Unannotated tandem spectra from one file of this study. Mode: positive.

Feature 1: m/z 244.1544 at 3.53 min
mz,intensity
244.154,100

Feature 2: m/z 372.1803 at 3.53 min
mz,intensity
372.180,100

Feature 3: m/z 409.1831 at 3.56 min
mz,intensity
409.183,100

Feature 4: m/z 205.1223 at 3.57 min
mz,intensity
205.122,100

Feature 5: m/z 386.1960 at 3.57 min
mz,intensity
386.196,100

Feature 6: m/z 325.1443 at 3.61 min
mz,intensity
325.145,100

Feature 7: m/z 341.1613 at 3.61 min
mz,intensity
341.159,100
276.076,87
285.012,56
73.048,49
91.058,44
248.080,29
205.766,25
191.093,25
83.951,25
88.007,24
94.969,24
294.985,23
229.133,22

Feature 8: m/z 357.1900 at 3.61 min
mz,intensity
356.187,100
357.190,23

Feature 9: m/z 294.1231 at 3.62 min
mz,intensity
294.123,100

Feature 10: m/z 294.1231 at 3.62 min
mz,intensity
294.127,100
279.103,40
251.108,19
236.084,13
220.089,6
223.113,4
191.086,3
219.082,2
233.097,2
263.108,2
250.100,1
221.097,1
249.092,1
264.080,1

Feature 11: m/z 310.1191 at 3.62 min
mz,intensity
294.123,100
310.119,49
295.129,17

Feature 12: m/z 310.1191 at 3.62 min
mz,intensity
310.122,100
295.098,69
267.103,9
235.077,6
239.108,3
252.079,2
277.087,2
207.082,2
237.092,2
279.103,2
264.080,1

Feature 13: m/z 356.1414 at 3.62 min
mz,intensity
356.142,100

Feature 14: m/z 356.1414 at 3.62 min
mz,intensity
294.126,100
325.144,75
310.121,46
279.102,29
295.097,28
251.107,6
177.055,2

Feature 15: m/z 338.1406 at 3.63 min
mz,intensity
294.123,100
325.145,83
310.119,47
338.141,38
326.147,18
326.178,17

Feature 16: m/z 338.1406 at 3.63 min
mz,intensity
338.140,100
190.087,40
280.098,6
188.072,2
295.122,2
294.115,1
310.145,1
309.137,1

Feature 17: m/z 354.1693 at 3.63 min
mz,intensity
354.170,100
353.163,73

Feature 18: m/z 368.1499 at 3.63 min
mz,intensity
368.150,100

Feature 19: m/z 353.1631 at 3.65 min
mz,intensity
353.163,100

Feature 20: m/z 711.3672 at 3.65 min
mz,intensity
711.367,100

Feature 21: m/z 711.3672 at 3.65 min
mz,intensity
356.188,100
294.127,50
310.121,27
325.145,26
295.098,8
279.103,5

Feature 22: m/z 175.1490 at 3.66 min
mz,intensity
175.149,100
158.962,26

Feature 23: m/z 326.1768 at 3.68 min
mz,intensity
326.177,100

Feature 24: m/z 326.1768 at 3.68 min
mz,intensity
295.130,100
311.125,45
280.107,24
296.102,19
326.177,8
283.134,8
252.111,7
294.126,7
264.115,6
237.088,3
279.101,3
310.121,3
268.109,3
295.102,2

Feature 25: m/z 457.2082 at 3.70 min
mz,intensity
457.208,100

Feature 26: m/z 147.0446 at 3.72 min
mz,intensity
147.045,100
141.959,46

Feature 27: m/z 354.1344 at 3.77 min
mz,intensity
354.135,100

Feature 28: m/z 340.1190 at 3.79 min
mz,intensity
340.119,100

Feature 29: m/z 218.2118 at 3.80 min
mz,intensity
218.212,100

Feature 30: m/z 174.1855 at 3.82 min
mz,intensity
174.185,100

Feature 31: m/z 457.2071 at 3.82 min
mz,intensity
457.207,100

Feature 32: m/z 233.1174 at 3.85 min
mz,intensity
233.117,100

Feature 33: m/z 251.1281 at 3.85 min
mz,intensity
251.128,100

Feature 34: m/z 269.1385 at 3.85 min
mz,intensity
269.139,100

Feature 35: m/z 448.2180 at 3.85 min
mz,intensity
448.218,100

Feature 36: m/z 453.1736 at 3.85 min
mz,intensity
453.174,100

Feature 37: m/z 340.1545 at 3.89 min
mz,intensity
340.155,100

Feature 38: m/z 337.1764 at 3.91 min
mz,intensity
337.176,100

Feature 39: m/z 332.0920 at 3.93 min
mz,intensity
332.092,100

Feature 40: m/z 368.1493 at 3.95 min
mz,intensity
368.149,100

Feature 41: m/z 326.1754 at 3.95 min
mz,intensity
326.175,100

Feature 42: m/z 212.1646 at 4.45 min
mz,intensity
212.165,100

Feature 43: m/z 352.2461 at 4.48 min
mz,intensity
352.246,100

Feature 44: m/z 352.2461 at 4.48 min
mz,intensity
352.246,100
179.014,2
225.165,2

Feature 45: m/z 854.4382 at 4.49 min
mz,intensity
854.438,100

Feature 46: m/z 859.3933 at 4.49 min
mz,intensity
859.393,100

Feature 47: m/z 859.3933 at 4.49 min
mz,intensity
859.396,100
631.251,31
61.029,29
91.040,28
127.039,28
97.029,27
811.362,25
537.281,23
83.086,23
552.984,23
243.085,22
119.086,21
101.917,19
74.993,19

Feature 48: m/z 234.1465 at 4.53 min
mz,intensity
234.147,100

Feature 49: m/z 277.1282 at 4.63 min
mz,intensity
277.128,100

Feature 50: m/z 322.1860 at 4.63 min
mz,intensity
322.186,100

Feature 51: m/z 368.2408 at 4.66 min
mz,intensity
368.241,100

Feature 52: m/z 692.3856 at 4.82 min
mz,intensity
692.386,100

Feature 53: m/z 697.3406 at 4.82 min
mz,intensity
697.341,100

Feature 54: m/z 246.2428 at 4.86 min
mz,intensity
246.243,100

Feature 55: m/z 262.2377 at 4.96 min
mz,intensity
262.238,100

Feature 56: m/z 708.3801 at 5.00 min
mz,intensity
708.380,100

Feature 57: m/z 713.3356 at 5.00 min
mz,intensity
713.336,100

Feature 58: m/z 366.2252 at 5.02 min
mz,intensity
366.225,100

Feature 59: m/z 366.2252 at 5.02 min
mz,intensity
248.125,100
366.224,84
194.115,73
81.019,23
74.108,17
116.149,16
214.223,16
62.994,16
217.167,15

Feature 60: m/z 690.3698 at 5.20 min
mz,intensity
690.370,100

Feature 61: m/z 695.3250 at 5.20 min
mz,intensity
695.325,100
693.319,2

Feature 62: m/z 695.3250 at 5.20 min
mz,intensity
695.321,100
74.094,17
307.772,16
469.204,15
666.749,14
85.029,14
491.384,13
100.911,13
72.010,13
151.912,12

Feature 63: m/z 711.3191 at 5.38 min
mz,intensity
711.319,100

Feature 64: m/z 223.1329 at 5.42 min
mz,intensity
223.133,100

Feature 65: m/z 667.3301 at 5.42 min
mz,intensity
667.330,100

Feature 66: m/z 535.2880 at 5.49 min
mz,intensity
535.288,100

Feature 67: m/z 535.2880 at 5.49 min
mz,intensity
535.288,100
251.125,20
307.151,12
464.191,5
149.963,4

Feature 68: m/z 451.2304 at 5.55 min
mz,intensity
451.230,100

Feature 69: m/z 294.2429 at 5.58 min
mz,intensity
294.243,100

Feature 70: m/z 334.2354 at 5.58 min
mz,intensity
334.235,100

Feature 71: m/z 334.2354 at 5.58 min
mz,intensity
334.235,100
96.833,4
51.555,3
67.058,2
75.671,2
73.212,2
160.638,2

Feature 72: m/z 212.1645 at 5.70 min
mz,intensity
212.165,100

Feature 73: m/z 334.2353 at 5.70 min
mz,intensity
334.235,100

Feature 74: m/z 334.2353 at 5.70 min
mz,intensity
334.235,100
220.131,4
125.065,2

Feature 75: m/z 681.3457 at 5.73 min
mz,intensity
681.346,100

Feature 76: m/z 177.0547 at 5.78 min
mz,intensity
177.055,100

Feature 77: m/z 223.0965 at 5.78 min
mz,intensity
223.096,100

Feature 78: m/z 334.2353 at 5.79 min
mz,intensity
334.235,100

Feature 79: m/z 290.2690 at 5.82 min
mz,intensity
290.269,100

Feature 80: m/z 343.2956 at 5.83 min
mz,intensity
343.296,100

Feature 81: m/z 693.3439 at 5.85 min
mz,intensity
693.344,100

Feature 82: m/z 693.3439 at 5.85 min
mz,intensity
693.346,100
79.055,24
469.202,20
465.211,20
93.070,20
74.096,18
91.055,15
304.346,14
97.029,12
81.034,12
307.966,12
69.070,12
282.979,12
311.348,12

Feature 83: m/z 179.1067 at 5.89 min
mz,intensity
179.107,100

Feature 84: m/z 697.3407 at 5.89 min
mz,intensity
697.341,100
693.344,3
694.346,1

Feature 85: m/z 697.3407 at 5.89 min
mz,intensity
697.341,100
301.092,44
651.329,43
358.371,36
351.353,36
203.258,32
309.279,31
116.021,31

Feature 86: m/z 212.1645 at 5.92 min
mz,intensity
212.165,100

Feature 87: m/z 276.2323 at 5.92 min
mz,intensity
276.232,100

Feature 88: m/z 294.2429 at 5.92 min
mz,intensity
294.243,100

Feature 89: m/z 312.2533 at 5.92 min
mz,intensity
312.253,100

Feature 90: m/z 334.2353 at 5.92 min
mz,intensity
334.235,100

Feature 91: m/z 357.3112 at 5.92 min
mz,intensity
357.311,100
